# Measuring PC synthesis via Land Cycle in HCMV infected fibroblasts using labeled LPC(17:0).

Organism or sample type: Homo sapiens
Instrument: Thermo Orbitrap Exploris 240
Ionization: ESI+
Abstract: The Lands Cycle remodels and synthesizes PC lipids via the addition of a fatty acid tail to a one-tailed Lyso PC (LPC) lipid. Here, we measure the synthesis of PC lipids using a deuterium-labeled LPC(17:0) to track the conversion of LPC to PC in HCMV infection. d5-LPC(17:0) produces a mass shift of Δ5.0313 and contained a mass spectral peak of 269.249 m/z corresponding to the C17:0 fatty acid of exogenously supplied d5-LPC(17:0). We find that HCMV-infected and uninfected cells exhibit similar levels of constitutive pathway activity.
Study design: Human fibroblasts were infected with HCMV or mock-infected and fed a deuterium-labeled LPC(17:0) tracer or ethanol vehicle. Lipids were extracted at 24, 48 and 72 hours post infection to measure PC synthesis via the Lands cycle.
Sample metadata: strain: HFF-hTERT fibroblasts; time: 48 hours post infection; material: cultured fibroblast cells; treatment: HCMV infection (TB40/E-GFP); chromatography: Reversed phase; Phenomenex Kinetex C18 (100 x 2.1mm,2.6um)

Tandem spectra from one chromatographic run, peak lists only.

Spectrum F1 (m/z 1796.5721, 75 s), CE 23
-----
166.666	0.862;
167.623	0.786;
195.119	0.833;
199.492	0.980;
222.721	0.971;
230.484	0.865;
256.942	0.873;
328.302	0.901;
531.765	1.000;
610.405	0.833;
1443.522	0.972
-----

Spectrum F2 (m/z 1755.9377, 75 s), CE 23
-----
176.766	0.760;
180.451	0.862;
191.308	0.747;
244.264	0.893;
257.663	0.792;
258.138	0.846;
304.824	0.740;
304.848	0.896;
317.661	0.770;
352.083	0.756;
431.247	0.832;
545.716	0.887;
639.498	1.000;
930.872	0.861
-----

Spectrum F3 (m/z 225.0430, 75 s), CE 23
-----
61.937	0.212;
100.105	0.217;
225.043	1.000
-----

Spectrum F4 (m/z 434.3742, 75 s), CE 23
-----
57.984	0.882;
75.108	0.995;
81.009	0.851;
217.848	1.000;
261.832	0.931
-----

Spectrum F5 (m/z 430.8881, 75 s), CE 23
-----
58.089	0.345;
111.022	0.364;
160.992	0.392;
360.031	0.477;
361.026	1.000
-----

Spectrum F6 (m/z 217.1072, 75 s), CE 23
-----
59.038	0.128;
100.914	0.144;
118.940	0.126;
147.876	0.137;
147.906	0.141;
155.070	0.189;
163.190	0.123;
184.060	0.120;
217.107	1.000
-----

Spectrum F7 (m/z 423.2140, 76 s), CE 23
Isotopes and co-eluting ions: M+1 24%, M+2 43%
-----
55.017	0.069;
71.903	0.076;
78.033	0.073;
109.874	0.091;
192.053	0.078;
193.018	0.070;
240.283	0.078;
269.923	0.072;
423.214	1.000
-----

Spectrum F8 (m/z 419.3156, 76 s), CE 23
-----
88.978	1.000;
134.149	0.739;
142.062	0.829;
156.089	0.734;
190.125	0.686;
380.758	0.824
-----

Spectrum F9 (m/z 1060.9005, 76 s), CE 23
-----
175.877	0.844;
401.054	1.000;
491.872	0.922;
604.892	0.880;
707.050	0.908;
956.849	0.958;
960.840	0.900
-----

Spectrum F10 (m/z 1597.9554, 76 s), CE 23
-----
178.471	0.258;
184.508	0.229;
203.085	1.000;
217.699	0.214;
240.692	0.260;
241.420	0.221;
269.554	0.226;
314.102	0.219;
595.195	0.210;
672.006	0.238;
1130.099	0.265;
1381.609	0.231;
1531.364	0.232;
1570.965	0.216
-----

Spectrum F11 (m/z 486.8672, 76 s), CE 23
-----
57.002	0.899;
91.105	0.771;
107.056	0.797;
404.092	1.000;
413.041	0.886
-----

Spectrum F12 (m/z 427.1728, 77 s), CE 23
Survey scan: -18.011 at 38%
-----
54.658	0.160;
67.213	0.149;
81.573	0.177;
124.129	0.181;
145.643	0.147;
148.698	0.145;
165.607	0.176;
179.638	0.171;
223.712	0.186;
261.570	0.153;
427.173	1.000
-----
